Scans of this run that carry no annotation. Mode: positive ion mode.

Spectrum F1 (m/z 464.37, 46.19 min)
149.0244   4
149.0448   17
150.0446   3
167.0554   15
168.0557   2
223.0632   4
225.0426   8
226.0433   2
324.9860   4
341.0166   10
342.0177   6
342.9984   5
344.9934   2
359.0281   100
360.0286   51
361.0259   43
362.0260   10
363.0242   4
429.0879   4
430.0889   4
431.0872   3

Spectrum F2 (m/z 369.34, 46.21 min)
109.1017   3
111.0444   67
129.0547   100
147.0652   18
147.1166   2
268.2632   12
268.9774   7
285.0093   59
299.0614   5
341.2363   4
355.0696   12

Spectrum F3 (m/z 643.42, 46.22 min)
189.0166   2
211.0940   5
233.1746   6
253.1408   100
254.1441   14
283.2622   4
284.2950   3
301.1407   16
302.1439   4
309.2776   2
341.2358   4
353.1264   3
360.3235   3
389.2496   2
413.2659   80
414.2693   24
415.2725   3
447.2925   4
505.3363   4
563.3765   4
621.4190   4
641.4363   9

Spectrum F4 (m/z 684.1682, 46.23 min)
149.0233   83
157.1223   23
175.1329   50
187.1117   27
223.0635   34
225.0426   35
233.1745   26
285.0093   66
299.0613   87
301.1410   30
341.2362   40
355.0695   96
356.2115   32
357.2097   27
359.0279   45
413.2658   100
414.2691   33
447.2933   19
505.3344   18
621.4180   20
665.5820   19
679.4588   24

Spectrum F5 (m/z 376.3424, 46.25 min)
57.0707   93
67.0550   23
69.0706   30
71.0863   100
73.0475   17
75.0446   11
81.0705   52
83.0861   34
85.1018   63
89.0603   20
91.0587   14
93.0704   13
95.0861   78
97.1017   36
109.1016   44
111.1171   17
121.1015   11
123.1171   22
129.0184   15
149.0233   61
241.0017   12
341.3044   24

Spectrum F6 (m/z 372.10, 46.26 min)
111.0444   72
112.0476   6
129.0547   100
130.0580   8
147.0650   16
266.9977   3
268.2630   10
268.9775   10
269.9772   2
285.0092   70
286.0094   20
287.0068   14
288.0082   2
299.0610   6
313.2040   4
343.0808   3
355.0695   13
356.0697   5
357.0675   4
358.1043   2

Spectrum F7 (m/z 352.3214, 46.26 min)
55.0550   14
57.0707   54
67.0550   51
69.0706   53
71.0862   43
81.0705   96
83.0861   47
85.1018   17
89.0602   19
93.0704   17
95.0860   100
97.1017   36
107.0859   18
109.1015   61
111.1172   12
121.1014   23
123.1169   33
133.1012   10
135.1169   21
137.1326   11
149.1324   12
311.1888   19

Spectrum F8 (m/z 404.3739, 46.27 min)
55.0550   10
57.0343   8
57.0707   93
59.0499   13
67.0550   22
69.0706   29
71.0863   100
74.0607   8
81.0705   49
83.0861   38
85.1018   56
89.0603   11
95.0860   68
97.1016   33
109.1015   41
111.1171   15
123.1170   20
129.0183   11
149.0231   18
283.2626   26
369.3356   21
373.0912   23

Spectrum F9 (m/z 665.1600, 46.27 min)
149.0233   33
157.1223   25
171.1379   29
175.1328   57
227.2004   61
233.1742   24
264.2681   35
278.2839   83
283.2628   63
309.2780   20
311.2936   37
323.2243   23
339.2201   28
341.2359   100
359.2465   21
413.2653   22
439.2029   40
447.2923   19
495.2654   75
496.2686   34
505.3348   18
621.4186   21

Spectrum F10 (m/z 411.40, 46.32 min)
149.0233   26
149.1326   2
150.0266   15
167.0338   3
171.0052   17
189.0159   30
301.1408   100
341.2360   4
409.1817   3

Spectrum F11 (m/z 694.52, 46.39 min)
227.2005   5
233.1745   9
255.2317   18
256.2358   4
282.2793   3
301.1407   22
302.1434   4
309.2784   8
311.2940   18
338.3415   4
340.3570   6
353.1272   4
413.2659   100
414.2691   27
415.2722   4
447.2920   3
505.3347   3
523.4718   13
524.4745   4
563.3747   3
621.4186   4
679.4594   4

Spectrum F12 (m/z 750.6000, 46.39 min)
227.2004   8
233.1744   3
301.1408   18
302.1435   2
340.3571   2
393.2972   4
413.2660   100
414.2693   17
415.2718   2

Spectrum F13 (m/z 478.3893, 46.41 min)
57.0707   18
59.0500   11
69.0706   8
71.0863   17
81.0705   7
83.0861   7
85.1018   6
87.0447   4
88.0763   9
88.1127   100
89.0603   26
89.1159   5
90.0919   5
95.0860   7
97.1017   6
107.0859   4
109.1015   5
121.1014   5
133.0860   9
135.1168   5
149.0233   19
149.1324   3

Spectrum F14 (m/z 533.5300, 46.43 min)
149.0234   11
149.1326   23
157.1224   11
163.1481   17
175.1332   19
219.2108   37
222.9914   28
227.2005   22
235.9771   12
237.2213   19
241.0019   32
253.1410   22
253.9875   13
268.9588   16
301.1408   17
309.1368   11
335.1163   91
341.2361   17
353.1270   100
413.2660   59
414.2695   24
531.3713   10

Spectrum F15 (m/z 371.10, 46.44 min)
111.0444   70
112.0477   6
129.0547   100
130.0580   7
147.0652   18
266.9983   3
268.2632   11
268.9777   9
269.9785   2
285.0093   71
286.0095   19
287.0068   11
299.0613   6
313.2039   4
343.0813   3
355.0693   13
356.0700   5
357.0676   4
358.1046   2

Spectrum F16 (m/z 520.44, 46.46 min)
149.0234   82
149.0443   19
149.1324   20
167.0555   19
175.1329   37
177.1125   22
182.1904   22
222.9909   19
223.0638   19
235.9768   42
239.0945   17
253.0194   22
299.0614   100
300.0617   31
313.2027   19
335.1160   29
341.2363   25
344.9760   24
353.1270   56
357.2083   42
413.2660   43
414.2684   21

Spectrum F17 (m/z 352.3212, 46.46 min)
55.0551   13
57.0707   59
67.0550   53
69.0706   44
71.0863   51
81.0705   92
83.0861   44
85.1018   18
89.0602   23
93.0705   13
95.0860   100
97.1017   35
107.0859   15
109.1015   58
111.1172   15
121.1015   25
123.1171   31
135.1170   18
137.1326   12
149.1324   12
241.0016   12
311.1887   23

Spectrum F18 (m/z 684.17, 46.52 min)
149.0234   97
157.1222   41
173.1325   23
175.1331   84
187.1118   35
223.0632   29
225.0429   41
233.1741   48
241.0019   29
285.0096   57
299.0610   76
301.1399   22
353.1265   42
355.0699   80
359.0280   100
360.0288   26
413.2661   92
414.2675   34
505.3369   27
602.5102   24
621.4185   31
679.4568   33

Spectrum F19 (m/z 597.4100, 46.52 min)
175.1330   100
188.0705   18
233.1746   47
241.0011   23
255.2316   30
268.9957   22
283.2619   16
287.0057   16
299.0618   20
309.2791   15
312.3257   28
313.2032   22
313.2729   24
315.1467   21
329.0503   15
335.1167   18
340.3569   23
341.2356   14
353.1267   47
413.2658   41
517.3671   31
597.4159   51

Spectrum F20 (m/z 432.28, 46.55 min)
133.0860   100
149.0233   89
177.1123   27
209.0833   6
227.1997   11
255.2314   10
285.1727   13
303.1836   12
311.2939   66
312.2971   21
313.2054   15
317.1993   5
328.1797   20
329.1778   16
331.2159   10
341.2368   12
342.2385   5
346.1906   5
347.1893   5
353.1253   12
413.2647   5
430.3808   6

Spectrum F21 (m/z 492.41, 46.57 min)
149.0233   38
149.1325   15
165.0911   19
207.1016   80
208.1050   13
219.2104   12
222.9908   25
224.9690   11
227.2003   33
241.0018   39
265.9616   45
266.9590   37
268.9589   32
286.9695   16
329.1772   43
330.1796   12
335.1161   55
347.1877   17
353.1268   100
354.1302   18
413.2658   15
413.3231   18

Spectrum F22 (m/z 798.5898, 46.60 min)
57.0708   10
59.0500   4
71.0863   15
149.0234   100
150.0268   8
167.0339   11

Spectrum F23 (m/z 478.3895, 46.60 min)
57.0707   16
59.0500   11
69.0706   7
71.0863   17
81.0705   6
83.0861   6
85.1017   5
87.0447   4
88.0763   7
88.1127   100
89.0603   28
89.1159   6
90.0920   3
95.0861   7
97.1017   5
109.1015   4
121.1014   4
129.0549   4
133.0861   8
135.1169   4
149.0233   18
171.1016   3

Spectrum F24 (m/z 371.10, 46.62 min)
111.0444   71
112.0478   5
129.0547   100
130.0580   7
147.0651   15
147.1170   2
266.9985   3
268.2630   10
268.9776   10
269.9783   2
285.0093   80
286.0097   21
287.0072   12
299.0616   7
300.0614   2
303.0201   2
313.2042   4
343.0791   3
355.0698   14
356.0702   5
357.0673   3

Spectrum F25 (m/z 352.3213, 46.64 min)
55.0551   15
57.0707   62
67.0550   52
69.0706   50
71.0863   55
81.0705   92
83.0862   45
85.1018   21
89.0603   21
93.0705   17
95.0861   100
97.1017   36
107.0859   20
109.1016   63
111.1173   12
121.1015   22
123.1171   35
135.1169   21
137.1326   14
149.1328   12
241.0021   12
311.1891   28

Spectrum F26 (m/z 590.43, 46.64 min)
163.1482   11
175.1331   59
219.2108   14
227.2005   17
233.1746   28
253.1410   100
255.2317   21
282.2787   12
283.2622   19
301.1412   12
310.3098   11
335.1166   25
340.3575   15
353.1270   32
413.2661   47
414.2692   18
447.2932   16
463.2664   13
505.3354   16
521.3096   13
563.3771   18
579.3496   13

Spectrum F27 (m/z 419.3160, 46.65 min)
57.0707   47
58.0741   2
59.0500   4
69.0706   6
71.0863   87
72.0897   4
81.0705   5
83.0861   4
85.1018   43
86.1051   3
89.0602   9
95.0861   6
97.1016   3
109.1014   4
121.0651   5
149.0234   100
150.0267   10
197.0120   2
222.9915   4
241.0019   3
313.2044   2
340.3577   3

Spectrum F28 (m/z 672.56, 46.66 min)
227.2004   57
233.1745   30
278.2838   16
283.2618   16
284.2944   20
309.2783   16
311.2935   10
313.2032   14
340.3569   14
353.1270   14
393.2970   39
413.2661   16
447.2912   12
505.3350   11
563.3749   13
576.4957   10
590.5118   100
591.5146   57
592.5198   17
621.4177   13
670.4536   33
670.9557   33

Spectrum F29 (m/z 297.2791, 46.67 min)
55.0551   36
57.0707   81
67.0550   16
69.0706   100
71.0863   71
81.0705   36
83.0861   88
85.1018   34
89.0603   15
95.0861   44
97.0654   13
97.1017   84
107.0859   16
109.1016   25
111.0807   13
111.1172   31
121.1015   23
125.0964   14
135.1169   25
139.1118   15
149.1325   22
163.1482   15

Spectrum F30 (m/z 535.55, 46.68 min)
149.1326   20
163.1481   15
175.1332   14
219.2108   26
222.9912   29
237.2212   16
241.0016   40
253.1408   16
256.2634   12
268.9588   11
281.2951   12
282.2790   49
299.0616   57
300.0624   11
309.1365   11
335.1164   79
336.1197   13
341.2361   18
344.9762   11
353.1270   100
354.1304   15
457.3502   15

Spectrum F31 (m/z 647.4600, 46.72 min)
227.2004   4
233.1747   4
264.2683   14
278.2840   34
279.2876   6
291.1139   4
309.2779   11
310.2802   3
312.3260   6
340.3572   7
347.1766   12
348.1797   3
385.2289   4
441.2915   25
442.2946   8
447.2929   3
505.3351   3
563.3770   3
591.3969   7
592.4022   3
621.4191   3
647.4587   100

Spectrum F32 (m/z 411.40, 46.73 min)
123.1173   2
149.0233   29
150.0267   15
171.0051   19
189.0157   26
301.1405   100
409.1837   3

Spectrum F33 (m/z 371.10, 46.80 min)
109.1016   2
111.0444   72
112.0476   5
129.0547   100
130.0580   7
147.0651   16
167.0556   2
266.9976   3
268.2630   11
268.9774   9
269.2662   2
285.0093   70
286.0096   19
287.0067   12
299.0613   6
303.0193   2
313.2042   4
343.0794   3
355.0695   14
356.0699   5
357.0681   3
358.1039   2

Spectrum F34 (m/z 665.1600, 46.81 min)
149.0234   19
157.1224   14
175.1330   30
227.2004   27
233.1744   15
264.2683   40
278.2840   100
279.2876   21
283.2628   11
309.2786   10
311.2939   20
339.2202   8
340.3572   12
359.0284   8
413.2657   11
439.2028   18
447.2925   10
495.2656   36
496.2688   16
505.3344   10
563.3774   11
621.4180   10

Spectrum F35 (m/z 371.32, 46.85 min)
111.0444   70
112.0477   4
129.0547   100
130.0582   7
147.0651   18
149.0449   2
167.0556   3
266.9988   4
268.2630   10
268.9775   12
269.9777   2
285.0093   85
286.0096   24
287.0066   14
299.0613   7
300.0606   3
313.2030   4
343.0800   4
355.0697   17
356.0695   7
357.0684   5
358.1039   3

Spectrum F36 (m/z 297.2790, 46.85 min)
55.0551   35
57.0707   70
67.0550   19
69.0706   100
71.0863   62
81.0705   42
83.0862   86
85.1018   30
89.0604   20
93.0705   15
95.0861   47
97.0654   17
97.1017   84
107.0860   20
109.1015   27
111.0807   12
111.1172   28
121.1014   23
123.1170   12
125.0963   14
135.1171   26
149.1326   20

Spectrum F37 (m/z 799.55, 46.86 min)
250.1764   9
279.1587   100
326.1639   7
335.1145   14
340.3544   10
353.1268   16
364.3764   11
413.2668   65
414.2690   14
419.3111   9
621.4180   10
679.4566   15
703.2098   11
737.5017   13
757.0106   9

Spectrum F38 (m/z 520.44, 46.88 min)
149.0234   75
149.0442   20
149.1325   23
167.0555   18
175.1330   20
177.1122   17
223.0636   21
225.0427   18
235.0082   21
235.9769   33
241.0018   17
253.0197   28
299.0614   100
300.0617   33
301.0600   20
335.1158   22
341.2363   22
344.9765   26
353.1270   46
357.2092   33
413.2663   53
414.2695   19

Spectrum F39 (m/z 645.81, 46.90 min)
227.2001   9
233.1747   13
253.1408   100
254.1444   20
264.2679   6
283.2626   7
291.1137   10
301.1407   19
309.2780   37
310.2795   7
347.1768   29
385.2285   11
389.2510   7
413.2659   78
414.2693   35
415.2718   8
441.2912   67
447.2932   10
505.3350   11
563.3775   11
591.3964   21
621.4188   10

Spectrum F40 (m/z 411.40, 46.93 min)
121.1019   2
123.1174   2
135.1172   2
149.0234   18
149.1332   3
150.0267   11
163.1483   2
171.0051   17
189.0158   27
301.1406   100
339.2194   2
353.1271   3
409.1815   4

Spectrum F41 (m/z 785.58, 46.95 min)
227.1999   3
228.2034   3
255.2318   2
256.2352   3
281.1717   3
301.1404   8
302.1432   2
393.2971   88
394.3006   29
395.3030   5
413.2658   41
414.2691   16
415.2719   3
785.5743   100

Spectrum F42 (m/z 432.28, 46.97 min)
133.0860   100
149.0233   81
173.0104   8
174.9906   7
177.1121   24
285.1740   5
299.1885   9
303.1835   14
311.2938   63
312.2983   18
313.2044   19
315.1608   9
317.2000   10
327.1595   5
328.1808   20
329.1765   35
331.2148   10
335.1145   5
341.2354   5
347.1876   17
353.1272   13
413.2659   8

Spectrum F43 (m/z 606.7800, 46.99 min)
133.0860   25
135.1169   15
149.0234   34
157.1223   31
175.1329   68
215.1255   12
217.1045   21
222.9913   21
227.2002   23
233.1743   28
241.0017   28
283.2623   11
335.1161   53
353.1268   100
354.1302   19
371.0065   13
389.2511   14
413.2657   13
447.2926   19
483.1333   15
505.3353   22
563.3766   23

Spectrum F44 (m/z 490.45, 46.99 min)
149.0233   6
165.0911   4
175.1331   2
207.1016   20
208.1051   3
227.2005   100
228.2038   18
241.0016   2
247.9503   2
265.9616   18
266.9590   11
283.9721   3
313.2036   2
329.1770   9
330.1804   2
335.1164   2
341.2354   2
347.1873   3
353.1269   4
413.2662   6
414.2678   2

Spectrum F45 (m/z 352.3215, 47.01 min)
55.0551   16
57.0707   64
67.0550   48
69.0706   62
71.0863   55
81.0705   92
83.0861   46
85.1018   21
89.0603   23
93.0704   16
95.0861   100
97.1017   36
107.0860   18
109.1016   62
111.1171   16
121.1014   21
123.1170   31
135.1169   19
149.1327   13
153.0208   14
217.0370   13
311.1893   30

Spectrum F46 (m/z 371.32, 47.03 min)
109.1016   2
111.0444   72
112.0476   5
129.0547   100
130.0581   7
147.0651   17
266.9983   2
268.2632   11
268.9775   9
269.2656   2
285.0093   66
286.0096   18
287.0066   12
299.0616   6
313.2048   5
343.0794   3
355.0695   12
356.0706   5
357.0682   3
358.1035   2

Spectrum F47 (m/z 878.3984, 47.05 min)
71.0862   4
72.0452   5
72.0815   4
81.0705   4
87.0446   4
89.0603   3
95.0860   4
100.0761   20
115.0757   3
117.0913   4
139.0213   3
149.0233   8
193.0681   3
195.0838   18
227.2005   4
343.1722   21
344.1754   5
358.1956   100
359.1990   23
360.1948   4
389.1599   5
416.1470   6

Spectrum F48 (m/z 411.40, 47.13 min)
123.1173   3
135.1169   2
149.0233   6
149.1324   4
150.0267   4
171.0050   19
189.0158   26
301.1405   100
409.1812   3

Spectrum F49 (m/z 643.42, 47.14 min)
211.0942   4
233.1747   8
253.1408   100
254.1443   15
283.2618   3
301.1407   17
302.1442   3
309.2781   3
313.2022   3
389.2512   3
413.2658   80
414.2693   25
415.2724   4
447.2925   4
505.3358   4
563.3762   5
621.4196   5
641.4366   6

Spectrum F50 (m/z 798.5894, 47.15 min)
57.0708   10
59.0500   4
71.0863   15
149.0234   100
150.0267   9
167.0339   10

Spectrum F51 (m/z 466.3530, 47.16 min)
57.0707   28
59.0500   13
69.0706   9
71.0863   27
73.0475   6
74.0608   5
74.0971   100
75.1004   6
76.0763   5
81.0705   8
83.0861   8
85.1018   11
89.0603   20
91.0583   7
95.0861   10
97.1017   7
109.1015   7
121.1014   6
130.1593   5
133.0861   6
149.0233   20
361.0260   7

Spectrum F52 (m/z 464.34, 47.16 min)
133.0861   3
135.1169   4
149.0234   30
149.0444   12
149.1326   3
167.0554   17
223.0636   5
225.0426   9
301.1459   3
324.9858   4
341.0171   7
342.9924   5
353.1270   5
359.0282   100
360.0286   49
361.0261   38
362.0260   10
363.0241   4
385.2923   13
394.2998   4
429.0892   5
430.0881   3

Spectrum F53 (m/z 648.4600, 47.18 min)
227.2018   9
255.2303   10
278.2835   47
283.0003   8
347.1761   36
441.2882   44
442.2950   15
648.4636   100

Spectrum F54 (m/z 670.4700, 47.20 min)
227.2005   35
233.1745   31
239.2369   70
240.2400   14
283.2626   43
285.0084   14
299.0607   13
311.2941   44
313.2029   19
331.2136   13
355.0701   18
359.0290   17
367.2864   15
385.2950   42
389.2516   14
413.2662   44
414.2694   18
447.2950   17
563.3771   17
590.5118   100
591.5148   48
621.4172   20

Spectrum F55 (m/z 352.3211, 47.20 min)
55.0551   7
57.0707   33
59.0500   5
67.0550   22
69.0706   100
71.0863   23
81.0705   36
83.0861   21
85.1018   9
89.0603   8
93.0704   7
95.0861   42
97.1017   17
107.0859   8
109.1016   24
111.1171   7
119.0859   4
121.1013   9
123.1171   13
133.1012   4
135.1169   9
311.1896   6

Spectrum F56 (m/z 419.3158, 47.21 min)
57.0707   50
58.0740   3
59.0500   3
69.0706   5
71.0863   89
72.0896   5
81.0705   4
83.0860   3
85.1018   44
86.1052   2
89.0603   7
95.0860   5
97.1018   2
105.0339   3
109.1014   3
121.0649   3
149.0233   100
150.0267   8
219.9908   2
222.9907   3
241.0020   4

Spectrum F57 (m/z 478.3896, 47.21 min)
57.0707   14
59.0500   11
69.0706   6
71.0863   15
81.0705   7
83.0862   6
85.1018   5
87.0447   4
88.0763   9
88.1127   100
89.0603   27
89.1159   6
90.0919   4
95.0861   6
97.1016   5
107.0859   3
109.1015   4
121.1014   4
129.0548   5
133.0861   8
135.1168   4
149.0233   18

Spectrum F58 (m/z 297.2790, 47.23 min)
55.0551   32
57.0707   72
67.0550   17
69.0706   100
71.0863   53
81.0705   36
83.0861   86
85.1018   28
89.0603   16
93.0705   13
95.0861   45
97.0654   12
97.1017   79
107.0859   15
109.1016   27
111.0808   12
111.1172   31
121.1014   25
125.0963   12
135.1169   27
139.1118   12
149.1325   20

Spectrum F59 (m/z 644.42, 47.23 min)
211.0941   4
233.1744   7
253.1409   100
254.1441   16
256.2633   2
278.2836   2
283.2618   3
301.1408   16
302.1443   3
308.2955   2
309.2785   6
313.2023   3
389.2512   4
413.2660   78
414.2692   26
415.2723   4
447.2921   5
505.3359   5
563.3774   5
621.4180   6
641.9358   4
642.4384   4

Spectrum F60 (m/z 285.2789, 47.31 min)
55.0551   17
57.0707   100
69.0706   46
71.0863   82
81.0705   21
83.0862   38
85.1018   32
89.0603   26
95.0861   22
97.1017   26
101.0602   20
103.0757   14
109.1015   11
111.0444   52
111.0808   11
111.1171   16
113.0600   47
121.1014   13
129.0912   20
135.1169   11
157.0860   32
257.2470   13

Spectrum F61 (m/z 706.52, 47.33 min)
227.2003   100
233.1743   37
255.2318   13
283.2614   13
309.2779   14
321.3142   13
335.1166   13
338.3413   24
353.1270   19
393.2968   15
413.2659   20
447.2930   15
505.3342   14
521.3077   18
535.4720   42
536.4758   18
563.3757   15
579.3531   21
621.4189   13
637.3926   19
679.4609   19
695.4334   21

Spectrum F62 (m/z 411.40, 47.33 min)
123.1172   3
149.0233   23
149.1325   4
150.0266   11
167.0336   3
171.0052   18
189.0159   30
301.1406   100
311.1875   3
409.1828   4

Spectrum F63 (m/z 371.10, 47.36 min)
109.1016   3
111.0444   76
112.0477   5
129.0547   100
130.0581   6
147.0651   17
167.0554   2
266.9985   4
268.2632   10
268.9776   12
269.9783   4
285.0093   87
286.0096   24
287.0068   13
299.0614   8
300.0613   2
303.0192   2
313.2045   4
343.0806   4
355.0695   17
356.0700   7
357.0672   4

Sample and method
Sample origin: Theonella swinhoei
Acquired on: Q Exactive
Preparation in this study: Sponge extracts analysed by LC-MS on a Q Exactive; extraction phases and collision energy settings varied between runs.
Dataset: Theonella swinhoei (white chemotype)
